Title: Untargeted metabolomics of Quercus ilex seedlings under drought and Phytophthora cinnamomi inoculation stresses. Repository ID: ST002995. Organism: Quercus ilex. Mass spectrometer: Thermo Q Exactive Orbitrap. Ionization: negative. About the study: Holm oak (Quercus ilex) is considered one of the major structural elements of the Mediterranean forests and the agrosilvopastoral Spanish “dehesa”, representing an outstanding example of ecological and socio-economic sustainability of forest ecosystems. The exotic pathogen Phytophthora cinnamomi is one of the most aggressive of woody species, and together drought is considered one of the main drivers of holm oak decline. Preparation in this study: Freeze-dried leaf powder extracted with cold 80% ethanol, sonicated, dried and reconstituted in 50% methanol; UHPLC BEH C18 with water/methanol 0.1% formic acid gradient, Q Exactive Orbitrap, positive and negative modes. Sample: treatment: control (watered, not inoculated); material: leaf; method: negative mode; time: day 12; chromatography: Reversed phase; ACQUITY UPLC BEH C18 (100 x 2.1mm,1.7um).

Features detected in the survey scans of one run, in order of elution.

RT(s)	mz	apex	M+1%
343	619.2387	1.0e6	38
343	401.0485	3.6e6	20
343	573.2334	2.4e6	32
343	393.1763	1.8e6	-
343	497.1661	1.3e6	32
343	593.2080	1.1e6	29
343	499.2031	1.8e6	25
344	713.0964	1.6e6	35
344	379.1970	4.1e6	17
344	565.1919	2.3e6	27
344	435.0928	1.6e6	23
344	811.2809	1.1e6	58
344	517.1912	1.0e6	23
345	112.9815	2.9e6	-
345	477.1973	2.6e6	30
345	345.0975	2.3e6	21
345	651.2482	1.0e6	29
345	171.0661	9.9e5	-
345	531.0749	5.6e6	24
345	375.1656	4.8e6	19
345	561.0646	3.6e6	23
345	437.1661	1.3e6	18
345	927.1831	1.6e6	55
345	629.1142	1.4e6	31
345	499.0647	1.1e6	-
345	581.0232	9.2e5	29
346	583.0469	7.7e5	22
346	298.9830	4.5e6	13
346	461.0723	3.7e6	26
346	765.0937	3.6e6	37
346	331.0092	1.6e6	19
346	569.2231	9.9e5	28
346	316.9934	1.8e6	18
347	445.1692	1.7e6	20
347	307.1395	1.6e6	16
347	603.0047	8.9e5	26
347	481.1137	2.0e6	30
347	368.9859	1.2e6	20
347	623.2187	2.2e6	29
348	501.1613	5.9e6	26
348	491.1911	1.4e6	32
348	607.2006	1.1e6	-
348	503.1782	8.7e5	26
348	113.9887	7.8e6	-
348	110.9757	2.4e6	-
348	605.1847	1.7e6	-
348	412.1034	8.8e5	25
348	575.1907	7.8e5	-
348	585.2180	7.7e5	28
348	435.1080	6.8e6	25
348	549.1008	4.3e6	26
348	433.1136	3.5e6	20
348	547.1064	2.2e6	26
348	491.1557	1.7e6	27
348	479.1192	1.3e6	24
348	589.1696	7.7e5	36
348	629.2198	9.3e5	36
348	563.2336	8.1e5	24
349	795.2861	9.6e5	45
349	653.2057	2.8e6	32
349	361.1501	2.1e6	22
349	513.1603	1.3e6	24
349	435.1293	9.4e5	-
349	595.2602	6.1e6	29
349	599.1037	2.3e6	31
349	589.2294	1.4e6	37
349	465.1975	9.9e5	22
349	561.0853	8.8e5	32
350	621.2370	1.8e6	28
350	523.2389	1.6e6	26
350	651.2264	8.6e5	30
350	567.2079	8.2e5	31
350	671.2550	2.0e6	37
350	601.2286	1.5e6	41
351	499.1794	2.6e6	25
351	461.2389	1.8e6	24
351	461.1063	1.4e6	20
351	693.2004	5.2e6	33
351	677.1842	2.4e6	28
351	489.1619	2.2e6	22
351	615.1845	1.7e6	27
351	647.1954	1.3e6	33
351	384.9348	1.0e6	-
351	557.1488	9.2e5	20
351	431.1918	2.8e6	23
351	136.9912	2.6e6	-
351	631.2394	1.9e6	30
351	417.1538	1.7e6	21
352	523.1636	5.6e6	23
352	507.1866	3.6e6	29
352	112.9815	2.7e6	-
352	661.1955	2.4e6	37
352	515.1740	1.8e6	21
352	447.1868	1.4e6	32
352	637.2114	8.5e5	27
352	541.1346	7.6e5	30
352	593.2081	6.1e6	28
352	569.2231	2.1e6	35
352	413.1429	1.7e6	18
352	549.1976	1.2e6	29
352	112.9821	2.6e6	-
352	443.1320	1.1e6	-
352	435.2241	8.9e5	21
352	529.2258	8.5e5	-
353	241.1555	6.4e6	14
353	481.2071	1.7e6	25
353	173.0816	1.4e6	-
353	527.2125	9.3e5	28
353	561.1951	7.7e5	-
353	131.0711	1.5e6	-
353	547.2386	7.7e5	-
353	577.2111	4.5e6	29
353	555.2075	4.2e6	30
353	497.1291	9.6e5	-
354	611.2549	2.6e6	28
354	572.1978	2.5e6	31
354	607.2212	1.4e6	28
354	647.2337	9.5e5	34
354	555.1721	8.5e5	22
354	463.2177	8.2e5	-
354	607.1791	7.9e6	27
354	629.1140	6.3e6	32
354	137.0242	6.0e6	8
354	641.1535	2.8e6	37
354	1019.4123	2.4e6	57
354	627.1381	1.8e6	40
354	574.2246	1.4e6	34
354	461.2025	1.1e6	28
354	645.1775	1.1e6	42
354	629.1590	1.0e6	33
354	621.1814	1.0e6	-
354	695.5068	8.3e5	-
354	393.1762	3.9e6	20
354	461.1640	1.9e6	21
354	539.2337	1.4e6	23
355	621.0853	1.7e6	34
355	743.1069	1.4e6	39
355	507.2074	9.3e5	35
355	497.1660	9.0e5	22
355	713.0963	7.0e6	34
355	697.0800	2.0e6	25
355	635.0803	1.8e6	31
355	473.1648	9.5e5	27
355	531.0539	8.9e5	-
355	501.0647	1.3e6	23
356	391.1606	3.7e6	17
356	459.1480	2.7e6	20
356	547.0700	2.7e6	28
356	563.1950	1.2e6	28
356	518.1930	7.9e5	-
356	593.2080	5.3e6	28
356	372.2499	2.5e6	19
356	361.1500	1.6e6	-
356	136.9912	1.6e6	-
356	661.1951	1.3e6	-
356	597.0881	1.1e6	37
356	165.0554	9.1e5	-
356	567.2080	8.4e5	37
356	673.2132	8.3e5	35
356	207.0660	1.7e6	12
356	440.2373	1.6e6	22
357	112.9816	2.8e6	-
357	589.2284	1.8e6	34
357	525.1604	1.7e6	28
357	467.1765	6.1e6	23
357	603.2443	3.5e6	35
357	597.2759	2.6e6	34
357	667.2214	1.0e6	31
357	435.2239	9.9e5	25
357	593.1485	8.4e5	20
357	625.2135	3.0e6	32
357	553.2285	2.8e6	32
358	226.9783	4.0e6	-
358	112.9816	3.0e6	-
358	112.9818	3.2e6	-
358	110.9757	2.7e6	-
358	78.9589	2.5e6	-
358	419.1343	1.8e6	27
359	473.1297	3.7e6	21
359	583.1660	2.3e6	22
359	533.1269	2.2e6	25
359	499.2025	1.5e6	21
359	375.1655	1.7e6	-
360	445.1688	2.8e6	22
360	131.0711	2.2e6	7
360	173.0817	2.3e6	9
360	435.1081	7.9e6	27
360	113.9887	7.7e6	-
360	591.1503	4.7e6	33
360	130.9440	3.9e6	-
360	539.1739	9.8e5	33
360	549.1009	4.6e6	33
360	523.2388	4.2e6	28
360	433.1136	1.7e6	25
360	471.1864	1.6e6	24
360	537.2181	1.3e6	28
360	433.1497	9.1e5	37
361	319.1394	7.6e6	16
361	465.1186	9.0e5	32
361	517.1897	4.0e6	25
361	551.2128	2.2e6	27
361	547.1793	2.2e6	24
361	563.1946	1.2e6	24
361	585.1774	9.5e5	20
361	569.1612	7.6e5	30
361	519.1711	5.4e6	26
361	499.1796	2.3e6	22
361	597.2182	9.1e5	25
362	447.1869	2.2e6	22
362	587.1586	1.4e6	27
362	587.2340	1.3e6	35
362	431.1919	2.8e6	-
362	485.1790	1.7e6	19
362	511.2394	1.6e6	23
362	423.1786	1.5e6	23
362	445.2075	1.1e6	28
362	513.1942	7.9e5	37
362	547.2385	1.3e6	26
362	511.1446	1.0e6	18
362	515.1755	7.7e5	28
363	569.2234	1.6e6	-
363	637.2108	5.8e6	32
363	447.0928	4.0e6	22
363	591.2057	2.1e6	32
363	559.1950	8.4e5	28
363	600.3891	7.0e6	34
363	662.3895	2.7e6	31
363	727.0909	2.4e6	37
363	635.2528	1.7e6	33
363	682.3479	1.6e6	44
363	621.1950	1.3e6	33
363	665.2420	9.8e5	-
364	678.4049	5.6e6	36
364	696.3636	3.4e6	46
364	665.0906	2.5e6	28
364	651.0959	2.5e6	32
364	627.4081	2.0e6	35
364	214.1447	2.2e6	11
364	361.1500	1.1e6	22
364	537.2545	2.3e6	24
364	643.1298	2.2e6	34
364	541.1741	1.3e6	34
364	627.0988	9.6e5	37
364	601.2294	8.1e5	35
365	429.1761	4.3e6	24
365	625.2130	9.3e5	30
365	531.1844	7.6e5	22
365	597.1794	2.7e6	28
365	635.1953	1.6e6	34
365	521.2021	3.0e6	30
365	413.1813	2.8e6	21
365	449.1087	1.6e6	29
365	813.2967	7.8e5	48
366	603.2446	1.6e6	37
366	649.2498	1.1e6	37
366	525.1602	1.1e6	28
366	345.1549	1.8e6	22
366	553.0647	8.9e5	33
366	498.1250	8.5e5	-
366	533.1058	2.7e6	22
366	447.0564	2.6e6	23
366	567.0803	1.7e6	32
366	441.1972	1.4e6	23
366	465.1188	1.1e6	23
366	605.1656	9.0e5	45
366	112.4200	7.6e5	-
366	471.1059	1.6e6	22
367	445.1687	3.4e6	22
367	521.0746	1.9e6	26
367	429.1530	1.1e6	-
367	507.0588	1.0e6	35
367	683.2155	8.5e5	26
367	425.1005	7.7e6	21
367	457.1111	6.2e6	24
367	487.1007	5.6e6	24
367	130.9439	5.1e6	-
367	112.9821	2.8e6	-
367	403.1143	1.7e6	20
367	452.1192	1.6e6	21
367	157.0867	1.2e6	-
367	726.1241	9.3e5	79
367	525.0987	8.9e5	28
367	779.2550	8.1e5	51
367	227.0705	5.2e6	17
367	343.1392	3.1e6	17
367	421.2803	3.0e6	22
367	112.9817	2.8e6	-
367	473.1663	2.3e6	22
367	617.2235	1.3e6	34
367	112.4184	8.9e5	-
367	639.2046	7.7e5	38
368	110.9756	2.6e6	-
368	487.2154	1.3e6	28
368	480.2166	1.2e6	20
368	113.5552	8.8e5	-
368	469.1917	1.2e6	22
368	461.1444	1.2e6	22
368	537.1972	1.1e6	39
369	130.9439	7.7e6	-
369	505.0985	5.3e6	27
369	110.9756	3.8e6	-
369	487.1274	1.8e6	28
369	563.2333	1.1e6	42
369	379.1969	1.0e6	21
369	432.1864	4.1e6	23
369	541.1839	1.7e6	49
369	785.3964	1.4e6	38
369	514.1136	1.3e6	35
369	727.2448	1.1e6	40
369	103.8011	1.1e6	-
369	575.2338	1.0e6	27
369	573.3277	1.0e6	36
369	254.9261	8.6e5	-
369	131.9441	7.9e5	-
369	411.2155	7.7e5	-
369	503.1767	5.9e6	25
369	203.1287	4.5e6	11
369	501.1429	3.5e6	31
369	603.1844	3.5e6	32
369	921.4113	2.7e6	41
369	433.1136	2.6e6	21
369	461.2025	2.4e6	25
369	232.9441	1.5e6	-
369	535.1554	1.5e6	23
369	577.2495	1.1e6	30
369	102.9566	7.5e5	-
370	507.2073	2.1e6	26
370	429.1755	1.3e6	25
370	619.1999	4.2e6	34
370	417.1395	8.9e5	-
370	515.0797	3.0e6	22
370	601.2126	2.6e6	28
370	545.0695	1.6e6	30
370	495.1297	1.2e6	-
370	449.1667	1.2e6	-
370	585.2173	1.1e6	33
370	371.1343	1.1e6	23
370	808.5912	9.4e5	42
371	533.1868	2.0e6	23
371	613.1191	5.0e6	35
371	637.1895	2.7e6	30
371	629.2441	1.5e6	30
371	607.2002	4.7e6	30
371	493.2286	4.4e6	24
371	485.1272	2.7e6	21
371	191.0348	2.5e6	9
371	575.1895	2.3e6	30
371	857.3012	9.7e5	56
371	805.2916	7.5e5	46
372	653.2057	7.7e6	30
372	561.0855	1.3e6	23
372	547.2389	5.3e6	29
372	625.1192	8.3e5	40
372	112.9814	2.9e6	-
372	615.2264	2.7e6	31
372	571.1635	1.5e6	-
372	523.2178	7.7e5	31
372	583.1087	7.9e6	30
372	503.1404	7.3e6	26
372	175.0246	1.4e6	-
372	533.2230	1.3e6	24
372	697.1013	1.3e6	34
373	597.1820	6.7e6	30
373	479.2130	4.4e6	-
373	665.1694	3.6e6	33
373	387.0904	2.4e6	16
373	731.2764	1.2e6	35
373	211.0974	1.1e6	-
373	145.0868	1.1e6	-
373	551.1766	8.0e5	33
373	547.2008	1.9e6	27
373	515.1760	1.3e6	26
373	605.2421	1.5e6	33
373	379.1970	9.2e5	19
374	459.1293	2.2e6	25
374	347.1707	1.3e6	21
374	112.9818	3.0e6	-
374	573.1218	1.5e6	29
374	591.0964	5.0e6	25
374	365.1811	1.5e6	19
374	575.0798	1.1e6	23
374	985.2248	1.0e6	50
374	955.2142	9.6e5	48
375	555.2072	5.6e6	28
375	545.0906	2.7e6	27
375	497.1659	2.7e6	23
375	509.1656	1.9e6	30
375	621.1067	1.6e6	28
375	775.2812	1.2e6	44
375	575.1014	1.2e6	32
375	485.1789	8.7e5	25
375	423.1786	8.2e5	23
375	204.9462	2.3e6	8
375	491.0828	1.2e6	28
375	429.1761	3.9e6	20
375	461.2026	3.6e6	29
375	439.2909	1.2e6	25
375	431.1554	1.2e6	31
375	517.1554	1.0e6	22
375	499.1431	8.7e5	27
